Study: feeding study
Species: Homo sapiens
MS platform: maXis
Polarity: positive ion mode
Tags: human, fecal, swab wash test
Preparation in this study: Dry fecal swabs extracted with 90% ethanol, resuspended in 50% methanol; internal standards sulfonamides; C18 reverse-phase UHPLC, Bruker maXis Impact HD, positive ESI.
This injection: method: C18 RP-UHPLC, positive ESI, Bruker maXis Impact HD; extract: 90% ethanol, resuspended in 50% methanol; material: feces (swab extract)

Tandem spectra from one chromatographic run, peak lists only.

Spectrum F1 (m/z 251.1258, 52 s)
mz,intensity
70.0647,37
84.0818,21
98.0596,68
110.0691,16
111.0901,11
114.0540,11
122.0955,17
123.0798,31
125.0706,130
151.0916,15
167.1172,252
168.1195,11
172.9897,11
177.1028,11
180.9987,12
184.0348,13
190.9963,11
194.1276,33
195.1133,999
212.1420,24

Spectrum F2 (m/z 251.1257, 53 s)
mz,intensity
70.0644,13
91.0540,26
97.0769,16
98.0602,106
115.9596,11
122.0701,13
122.0960,16
123.0795,29
125.0706,155
133.1021,19
135.0812,13
139.1107,11
147.1142,18
149.1091,13
150.0932,22
153.0653,29
154.0731,15
167.1180,207
174.0904,11
194.1321,41
195.1131,999
196.1157,17
212.1398,46
251.1262,16

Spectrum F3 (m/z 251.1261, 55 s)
mz,intensity
70.0645,31
84.0818,24
98.0599,26
119.0870,42
120.0791,83
123.0809,28
125.0698,125
129.1028,19
135.0811,25
136.0494,18
138.0545,19
154.0765,22
167.1169,270
177.1037,25
179.1057,21
194.1285,48
195.1127,999
212.1377,40
251.1249,27

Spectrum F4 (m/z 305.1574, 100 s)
mz,intensity
70.0639,88
107.0498,152
109.0657,80
114.0901,59
115.0751,70
119.9937,91
161.1335,52
163.9829,174
187.1092,66
223.0177,102
247.0187,52
247.0856,52
305.1576,999

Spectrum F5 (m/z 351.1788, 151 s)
mz,intensity
97.0639,34
147.0690,57
148.0754,60
157.0750,39
162.0927,264
163.0925,43
174.0794,52
181.0838,88
188.0930,63
189.1018,999
190.1011,96
194.0795,36
201.0927,49
209.0821,34
231.1132,400
232.1158,55

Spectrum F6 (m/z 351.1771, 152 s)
mz,intensity
120.0804,30
121.0630,25
123.0392,26
123.0809,56
131.0733,26
139.0063,33
139.0735,36
147.0675,45
148.0777,25
149.0746,28
160.0730,54
162.0906,132
172.0767,32
174.0751,30
188.0948,49
189.1022,999
190.1048,93
194.0846,28
207.1116,33
214.0823,30
214.1351,39
231.1131,336
255.1667,28
351.1756,62

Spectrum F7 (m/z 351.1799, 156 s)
mz,intensity
121.0687,41
123.0767,49
125.0061,72
144.0762,43
147.0679,36
158.0827,33
160.0743,34
162.0921,213
171.0319,36
172.0731,40
174.0795,52
179.0696,35
188.0965,76
189.1031,999
190.0821,49
190.1069,208
193.0414,46
213.1014,51
214.0869,56
214.1366,57
231.1128,468
232.1175,80
237.1144,36
293.1334,33
349.1663,49

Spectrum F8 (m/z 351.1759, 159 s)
mz,intensity
120.0813,43
121.0626,51
149.0762,38
160.0741,57
162.0914,144
163.0997,33
172.0783,54
174.0751,48
186.0921,38
188.0944,70
189.1023,999
190.1061,145
194.0796,43
214.1360,33
231.1137,411
232.1177,35
351.1803,51

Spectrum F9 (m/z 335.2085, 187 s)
mz,intensity
115.0735,57
120.0815,60
121.0766,48
157.0763,59
161.0957,57
177.0957,79
179.1076,65
203.1103,52
205.1184,48
207.0977,54
218.1271,54
262.1933,54
274.1941,227
275.1953,54
277.1404,51
279.1189,52
289.2035,999
290.2041,211
291.2156,47
335.2083,327

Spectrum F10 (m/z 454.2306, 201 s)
mz,intensity
70.0626,32
84.0810,46
86.0954,50
110.0691,58
116.0711,53
120.0815,63
130.0910,30
156.0773,31
179.1044,35
181.0978,50
181.1344,44
203.0825,207
204.0874,48
209.0876,58
220.1015,47
223.1065,36
231.0801,40
232.0840,31
235.1046,34
237.1142,35
240.1347,51
241.1167,84
242.1216,32
249.0873,999
250.0905,173
251.1238,49
266.1119,99
267.1204,76
271.1127,45
281.1349,35
287.1730,32
288.1759,91
295.1197,36
334.1796,214
335.1788,51
351.2033,219

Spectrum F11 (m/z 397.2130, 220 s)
mz,intensity
84.0819,70
89.0465,25
95.0862,30
96.0832,26
110.0736,77
116.0719,47
120.0821,33
124.0799,42
125.0706,34
129.1016,27
130.0905,45
134.0972,49
136.0776,65
138.0925,28
156.0786,29
160.0792,34
178.0905,26
180.1045,81
193.0938,26
195.1143,110
203.0838,440
203.1235,46
204.0892,65
215.0938,28
223.1026,35
231.0766,96
241.1204,86
249.0890,999
250.0917,169
251.0987,27
258.1926,26
280.1857,36
310.2105,26
329.1279,26
334.1780,66
395.2206,48

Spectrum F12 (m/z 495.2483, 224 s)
mz,intensity
96.0827,7
110.0725,24
111.0457,11
116.0707,23
125.0984,7
128.0737,10
130.0870,9
136.0777,13
137.0812,9
138.0901,8
156.0786,18
173.1319,10
180.1073,7
181.0522,21
188.0727,16
205.0990,12
215.1453,9
230.1404,8
233.0989,8
233.1295,8
249.0919,20
250.1102,9
251.1239,12
265.1126,8
267.1250,14
283.1184,7
287.1365,9
437.2411,202
438.2460,36
439.2511,7
452.2818,51
454.2918,16
477.3129,12
480.2802,7
493.2776,9
495.2483,999

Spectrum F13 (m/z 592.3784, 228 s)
mz,intensity
72.0816,15
87.0452,20
98.0978,62
113.0614,29
114.0930,11
116.0723,133
116.1087,110
158.1200,999
159.1234,103
574.3679,11
592.3770,42

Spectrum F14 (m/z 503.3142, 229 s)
mz,intensity
84.0826,20
87.0463,24
89.0617,295
109.0669,26
110.0736,20
116.0731,53
120.0839,30
124.0750,28
128.0732,35
130.0882,53
133.0880,357
134.0941,26
144.1039,22
156.0794,37
166.0913,32
177.1149,117
178.1172,22
180.1032,30
187.1092,22
215.1443,28
221.1392,25
229.1595,20
263.1271,21
269.1282,19
294.2486,100
296.2654,54
335.1544,20
336.1992,20
378.1873,37
378.3036,40
379.3144,25
419.2942,21
423.3285,999
424.3314,172
425.3380,27
500.3065,47

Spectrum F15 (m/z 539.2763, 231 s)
mz,intensity
120.0836,108
123.0437,58
123.0821,51
130.0886,121
133.0910,45
135.0825,46
137.0621,80
137.0975,58
138.0654,53
139.0797,53
144.1032,129
151.0412,523
156.0819,63
166.0900,72
179.0727,139
181.0527,137
195.1149,51
201.1267,53
203.0881,48
209.0809,73
229.1613,69
249.1176,56
265.1431,46
267.1298,69
277.1090,55
279.1230,86
280.1201,46
281.1405,61
283.1235,74
295.1190,140
297.1349,48
382.1767,57
481.2735,199
482.2717,55
537.2980,71
539.2764,999

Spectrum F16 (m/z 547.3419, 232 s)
mz,intensity
87.0460,74
89.0610,911
90.0648,20
107.0724,17
110.0723,22
116.0720,27
117.0897,29
120.0826,21
123.0819,24
124.0812,17
130.0882,79
131.0719,37
133.0884,999
134.0914,106
135.0958,20
136.0793,22
137.0964,17
151.0404,37
167.0711,18
175.0974,19
177.1151,277
178.1205,34
180.1051,25
181.0543,27
189.1051,24
209.0843,17
215.1433,35
221.1423,19
237.1227,16
265.1660,17
267.1261,23
305.1426,16
314.1911,20
315.1395,17
324.1460,17
545.2851,17

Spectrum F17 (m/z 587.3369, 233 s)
mz,intensity
87.0451,46
89.0612,69
98.0985,25
111.0451,56
113.0617,25
116.0722,94
116.1072,54
133.0880,120
136.0770,29
144.1027,26
151.0991,27
158.1201,382
173.0612,64
177.1144,40
180.1011,38
181.0527,59
187.1115,28
199.1802,31
209.0816,50
215.1443,42
216.1044,27
243.1406,28
244.0962,185
245.0999,26
267.1274,26
297.1310,29
312.1850,44
329.1635,72
331.1826,28
341.1656,42
357.1812,51
525.2908,37
526.2991,90
583.3079,58
584.3062,772
585.3019,999

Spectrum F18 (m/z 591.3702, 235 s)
mz,intensity
72.0826,19
87.0459,50
89.0612,203
98.0984,66
113.0613,29
114.0934,10
116.0727,118
116.1089,278
117.1120,15
131.0730,13
133.0881,303
134.0918,19
158.1205,999
159.1246,82
175.0974,13
177.1150,84
221.1430,17
574.3715,32
575.3753,10

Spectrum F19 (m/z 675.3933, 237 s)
mz,intensity
87.0457,122
89.0612,244
99.0451,136
111.0451,125
113.0609,31
115.0765,31
125.0613,99
127.0786,29
129.0568,76
130.0886,38
131.0739,77
133.0888,723
134.0926,36
137.0621,57
144.1055,63
151.0987,47
155.0742,286
156.0755,39
173.0841,82
175.0979,35
177.1147,292
199.1017,61
209.0833,54
239.1538,39
243.1297,33
261.1363,43
287.1563,70
303.1748,31
305.1670,45
307.1676,30
329.1510,34
331.1859,36
341.1664,43
357.1592,30
369.1609,34
673.3535,999

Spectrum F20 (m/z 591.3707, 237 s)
mz,intensity
72.0816,23
84.0824,28
86.0975,30
87.0448,45
89.0619,129
98.0990,72
113.0612,49
114.0921,20
116.0724,170
116.1091,226
120.0854,28
123.0830,25
130.0890,43
133.0891,185
134.0905,28
144.1071,55
158.1205,999
159.1241,71
166.0919,26
177.1147,47
180.1064,40
181.0535,52
189.1050,22
201.1271,37
229.1252,52
267.1608,99
268.1682,27
303.1775,26
307.1664,21
329.1569,40
341.1577,21
345.1543,51
351.1847,21
363.1333,21
517.2658,25
574.3726,24

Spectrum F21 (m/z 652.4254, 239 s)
mz,intensity
87.0458,45
89.0614,548
90.0641,21
115.0803,13
130.0881,13
131.0730,75
132.0772,11
133.0886,999
134.0919,66
135.0933,11
156.0805,11
175.1002,67
177.1155,462
178.1214,33
180.1071,19
181.0539,21
209.0858,15
219.1240,12
221.1433,100
239.1381,12
265.1693,29
283.1817,16
303.1481,11
303.1763,27
309.1995,27
341.1687,13
353.2216,16
397.2496,26
415.2649,13
459.2849,10
547.3378,13
591.3754,14
635.4001,207
636.3993,83
637.4019,19
652.4265,117

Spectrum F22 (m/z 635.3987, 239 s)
mz,intensity
84.0810,31
87.0451,98
89.0613,738
90.0664,29
115.0784,19
116.0743,15
131.0727,69
133.0889,999
134.0913,74
136.0755,16
144.1040,21
158.1193,16
166.0875,15
175.1010,44
177.1162,250
178.1203,36
179.0694,15
180.1070,28
181.0557,23
209.0847,16
213.1268,20
219.1267,25
221.1433,63
265.1677,19
267.1660,24
301.1593,20
303.1778,27
309.1956,16
329.1625,29
335.1443,27
336.1328,18
345.1542,18
371.2266,18
390.1815,16
633.3187,16
635.3997,17

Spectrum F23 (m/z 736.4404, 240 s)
mz,intensity
83.0511,110
87.0461,36
89.0614,127
102.0571,53
102.0938,74
111.0469,33
113.0620,31
115.0776,71
123.0833,31
127.0782,127
130.0892,226
133.0889,205
144.1053,999
145.1080,59
148.0996,48
155.0735,65
158.1207,99
159.1058,45
162.1157,42
173.0851,31
177.1160,72
225.1169,42
288.1871,84
302.2037,32
359.1937,43
377.2041,100
395.2144,98
524.2954,47
540.3288,31
558.3400,55
560.3223,67
716.4388,56
718.4153,44
719.4216,100
720.4262,33
736.4509,67

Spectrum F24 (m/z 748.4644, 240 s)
mz,intensity
83.0510,56
98.0982,26
102.0574,20
102.0936,27
113.0621,16
115.0779,46
116.0735,60
116.1095,94
127.0777,44
144.1051,453
145.1081,29
158.1211,999
159.1244,90
162.1162,19
176.1323,44
225.1179,11
302.2026,21
359.1932,11
377.2043,26
395.2158,32
536.3332,15
538.3123,16
554.3471,40
555.3489,15
556.3275,17
572.3555,129
573.3582,42
574.3363,57
575.3400,13
590.3667,17
592.3530,10
730.4540,53
731.4561,21
732.4322,45
733.4365,18
748.4635,12

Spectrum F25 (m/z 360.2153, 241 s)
mz,intensity
69.0358,152
83.0516,212
86.0980,260
87.0464,613
89.0620,999
99.0469,506
111.0460,454
113.0623,115
123.0824,173
129.0574,148
133.0891,619
137.0621,138
144.0818,135
145.0201,175
161.0710,144
163.0306,196
165.0958,111
166.0925,105
174.0771,329
177.1145,193
180.1050,124
189.0475,386
196.0916,232
199.1050,112
207.0573,408
218.1035,184
233.0743,592
240.1187,130
251.0860,567
262.1278,179
271.1358,134
277.1014,482
284.1476,143
321.1280,204
337.1755,445
337.6824,264

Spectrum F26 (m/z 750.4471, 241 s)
mz,intensity
83.0510,77
87.0466,12
98.0981,20
102.0573,25
102.0936,47
113.0620,16
115.0779,57
116.0734,54
116.1094,118
127.0783,53
144.1053,586
145.1081,50
158.1212,999
159.1244,98
162.1163,27
170.1214,13
176.1331,25
225.1175,13
302.2038,26
359.1934,14
377.2055,36
395.2169,33
538.3140,18
554.3440,24
556.3266,24
572.3566,117
573.3599,42
574.3353,68
575.3405,18
590.3669,27
592.3796,23
730.4531,31
731.4600,13
732.4341,52
733.4367,22
750.4429,29

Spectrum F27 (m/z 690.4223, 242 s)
mz,intensity
83.0512,65
88.0775,109
101.0626,66
109.0674,84
113.0622,62
123.0829,304
127.0783,219
130.0890,999
131.0919,80
135.0836,50
137.0990,379
138.0971,81
145.0895,161
151.0777,53
156.1055,306
163.0784,115
169.0899,111
175.1147,48
177.1311,79
187.1010,66
193.1277,64
209.1228,52
233.1602,59
249.1540,161
267.1656,144
274.1708,128
287.1717,98
305.1815,384
306.1864,67
323.1931,160
363.2257,164
364.2297,44
381.2354,170
382.2389,51
423.2497,48
528.3276,84

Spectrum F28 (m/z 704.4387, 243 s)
mz,intensity
83.0513,33
84.0825,19
87.0467,12
100.0784,12
101.0623,28
102.0574,57
102.0936,107
109.0667,11
113.0626,12
123.0834,40
127.0781,88
130.0893,68
137.0990,39
144.1053,999
145.1083,82
163.0794,22
169.0905,10
170.1215,36
177.1322,15
246.1755,11
249.1534,15
267.1654,15
288.1873,24
305.1832,38
323.1937,21
363.2250,25
381.2352,27
448.2816,11
506.3241,12
524.3343,22
542.3458,66
543.3471,22
568.3641,22
701.4100,626
702.4135,245
704.4291,17

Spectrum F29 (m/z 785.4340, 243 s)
mz,intensity
89.0626,5
133.0885,8
158.1218,7
785.4335,999

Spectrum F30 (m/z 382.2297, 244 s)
mz,intensity
69.0347,117
83.0507,187
87.0463,311
89.0623,999
99.0464,274
111.0469,275
122.0682,141
125.0616,100
129.0582,172
131.0727,104
133.0893,687
145.0205,138
155.0731,208
161.0680,137
163.0301,87
174.0747,101
177.1167,282
180.1058,728
189.0475,286
196.0910,158
207.0585,333
218.1035,201
233.0758,451
240.1190,139
251.0872,350
262.1330,114
277.1011,379
321.1324,135
347.1431,123
359.1918,281
359.6923,103
365.1572,137

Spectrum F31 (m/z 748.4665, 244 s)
mz,intensity
83.0509,20
98.0983,10
115.0783,20
116.0735,19
116.1096,35
127.0781,15
144.1054,109
158.1212,317
159.1245,33
572.3557,29
592.3824,23
745.4373,999
746.4411,416

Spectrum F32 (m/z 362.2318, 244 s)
mz,intensity
73.0299,315
80.0564,100
86.0990,47
87.0464,160
89.0623,999
90.0651,42
102.0705,122
105.0725,43
109.0671,52
110.0739,44
119.0912,55
120.0843,100
121.0859,44
123.0828,93
124.0819,142
130.0672,85
132.0827,62
133.0889,549
136.0719,44
143.0892,47
146.0998,221
147.1037,48
159.0996,55
169.1391,144
170.0661,62
177.1164,166
180.1066,55
185.0756,184
188.0767,64
203.1200,83
215.1458,158
231.0807,109
253.1412,47
269.1390,43
291.2080,45
360.2392,69

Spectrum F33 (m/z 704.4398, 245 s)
mz,intensity
83.0512,61
84.0834,23
87.0458,14
88.0782,25
89.0625,18
100.0795,15
101.0620,34
102.0575,61
102.0943,111
115.0782,16
123.0835,38
127.0782,109
130.0895,180
137.0992,47
144.1055,999
145.0904,31
145.1091,88
156.1063,21
159.1035,14
163.0796,22
170.1219,31
180.1085,14
246.1766,15
249.1569,14
288.1888,38
289.1852,15
305.1816,41
323.1949,20
363.2249,31
381.2376,33
524.3359,22
542.3469,52
543.3489,14
568.3600,22
701.4128,158
702.4160,72

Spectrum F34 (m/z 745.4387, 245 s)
mz,intensity
83.0509,16
98.0991,9
115.0780,10
116.0732,11
116.1101,22
127.0776,8
133.0894,10
144.1056,36
158.1218,249
159.1248,10
554.3494,6
572.3580,20
574.3705,5
590.3693,11
592.3820,15
742.4100,18
743.4149,7
745.4389,999

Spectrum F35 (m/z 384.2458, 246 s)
mz,intensity
58.0446,36
71.0514,24
73.0308,242
80.0566,115
83.0502,29
84.0834,28
87.0461,127
89.0622,999
90.0653,57
102.0699,237
111.0469,25
117.0956,27
120.0801,22
121.0662,42
123.0827,23
124.0837,175
131.0726,24
133.0892,635
137.1003,23
146.0978,40
155.1024,27
177.1170,219
180.1040,35
195.1247,19
197.0857,20
209.0862,26
217.0153,19
243.0996,21
245.0782,32
248.9897,27
259.1387,35
260.1333,40
277.1010,19
321.2258,21
365.2072,19
382.2535,28

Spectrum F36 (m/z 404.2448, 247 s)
mz,intensity
83.0511,148
87.0465,309
89.0618,885
99.0461,358
111.0464,176
122.0669,228
129.0579,202
133.0895,999
144.0799,327
145.0210,97
155.0742,209
161.0668,121
166.0931,151
174.0775,191
177.1163,421
189.0490,174
193.0704,109
196.0910,182
199.1008,125
205.0972,98
207.0600,230
218.1047,258
221.1411,124
233.0757,283
240.1187,228
251.0884,273
262.1304,145
277.1032,267
279.1418,113
321.1292,148
381.2077,200
381.7072,140

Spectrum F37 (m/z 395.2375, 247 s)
mz,intensity
80.0555,46
83.0515,56
87.0474,49
89.0620,980
90.0648,57
110.0726,115
123.0828,74
124.0831,138
131.0731,51
133.0894,999
134.0933,83
144.0789,99
156.0796,71
177.1169,524
178.1206,61
180.1059,98
185.0774,51
199.1001,58
200.0992,46
209.0835,129
221.1437,104
243.1260,48
261.1355,46
287.1525,65
375.2083,89
391.2097,58
393.2184,50
393.2477,57

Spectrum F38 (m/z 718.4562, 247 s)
mz,intensity
83.0514,316
89.0623,124
102.0939,65
113.0622,78
115.0782,162
116.1104,130
123.0838,338
127.0784,480
130.0895,999
133.0898,79
137.1001,85
144.1056,757
148.1008,85
156.1062,112
158.1219,824
159.1062,67
159.1236,82
193.1275,181
195.1420,74
233.1596,165
251.1711,77
288.1891,167
289.1875,291
307.1988,212
325.2097,179
345.2155,65
363.2260,122
381.2379,586
399.2481,232
510.3199,599
511.3233,66
528.3323,135
546.3417,101
556.3622,89
564.3527,109
715.4270,66

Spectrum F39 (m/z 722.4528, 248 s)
mz,intensity
83.0514,368
88.0779,71
89.0621,116
113.0626,76
115.0783,154
123.0840,315
127.0786,442
130.0899,999
131.0934,70
133.0897,89
137.0992,76
144.1056,272
148.1014,58
156.1063,102
158.1219,79
159.1061,75
193.1280,167
195.1434,66
211.1385,64
233.1596,146
251.1705,71
288.1893,167
289.1887,316
290.1916,57
307.1996,197
325.2105,180
345.2162,51
363.2260,101
381.2384,529
382.2419,103
399.2495,173
510.3210,481
511.3242,163
528.3315,130
546.3433,88
564.3530,104

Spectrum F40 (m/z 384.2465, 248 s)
mz,intensity
58.0453,51
71.0499,39
73.0313,300
80.0564,193
89.0621,999
90.0676,39
102.0703,140
109.0684,42
111.0753,59
115.0774,45
117.0971,37
120.0836,37
123.0854,46
124.0825,209
133.0893,541
146.0951,35
155.0741,40
158.1230,47
161.0704,50
163.1237,55
166.0913,62
177.1177,158
180.1063,37
195.1006,44
218.0883,35
225.0827,47
237.1115,41
255.1244,46
258.1532,73
260.1367,43
264.1871,65
270.1762,36
330.2139,36
364.2211,48
365.2178,43
365.2490,39
